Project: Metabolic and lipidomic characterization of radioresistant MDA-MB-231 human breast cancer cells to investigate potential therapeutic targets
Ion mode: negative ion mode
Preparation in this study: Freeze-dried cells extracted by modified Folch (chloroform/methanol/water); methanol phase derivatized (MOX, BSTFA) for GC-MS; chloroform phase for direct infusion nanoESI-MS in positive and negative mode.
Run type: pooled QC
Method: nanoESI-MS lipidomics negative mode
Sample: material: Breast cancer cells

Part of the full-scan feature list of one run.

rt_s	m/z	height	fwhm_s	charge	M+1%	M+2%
99	844.9	3.0e3	1	1	76	-
99	538.1	6.0e3	10	-	-	-
99	1037.4	3.1e3	3	-	-	-
99	636.1	2.9e3	9	-	-	-
99	592.2	6.3e3	13	-	-	-
99	567.1	5.8e3	12	-	-	-
99	551.0	4.5e3	3	-	-	-
99	818.4	6.0e3	2	-	-	-
99	539.9	3.7e3	3	-	-	-
99	577.2	3.4e3	10	-	-	-
99	721.7	3.4e3	3	-	-	-
99	591.1	4.0e3	8	-	-	-
99	597.4	3.7e3	3	-	-	-
99	598.3	3.6e3	3	-	-	-
99	832.1	3.3e3	9	-	-	-
99	1066.3	3.1e3	2	-	-	-
99	1042.7	3.1e3	8	-	-	-
99	837.5	3.1e3	7	-	-	-
99	1034.2	2.9e3	1	-	-	-
99	612.3	7.0e3	2	-	-	-
99	611.1	6.5e3	5	-	-	-
99	790.4	6.3e3	12	1	54	-
99	1066.8	4.7e3	12	-	-	-
99	593.6	4.4e3	2	-	-	-
99	1037.6	3.7e3	2	-	-	-
99	1012.1	2.9e3	5	-	-	-
100	580.2	4.5e3	6	-	-	-
100	805.9	3.5e3	2	-	-	-
100	783.2	3.0e3	12	-	-	-
100	587.9	5.6e3	8	-	-	-
100	567.3	5.2e3	4	-	-	-
100	614.0	4.8e3	11	-	-	-
100	575.6	4.1e3	5	-	-	-
100	618.1	3.7e3	14	-	-	-
100	1039.4	3.4e3	17	1	91	-
100	615.6	6.5e3	6	-	-	-
100	582.4	5.9e3	3	-	-	-
100	590.2	5.8e3	8	-	-	-
100	576.1	5.5e3	3	-	-	-
100	810.7	3.8e3	2	-	-	-
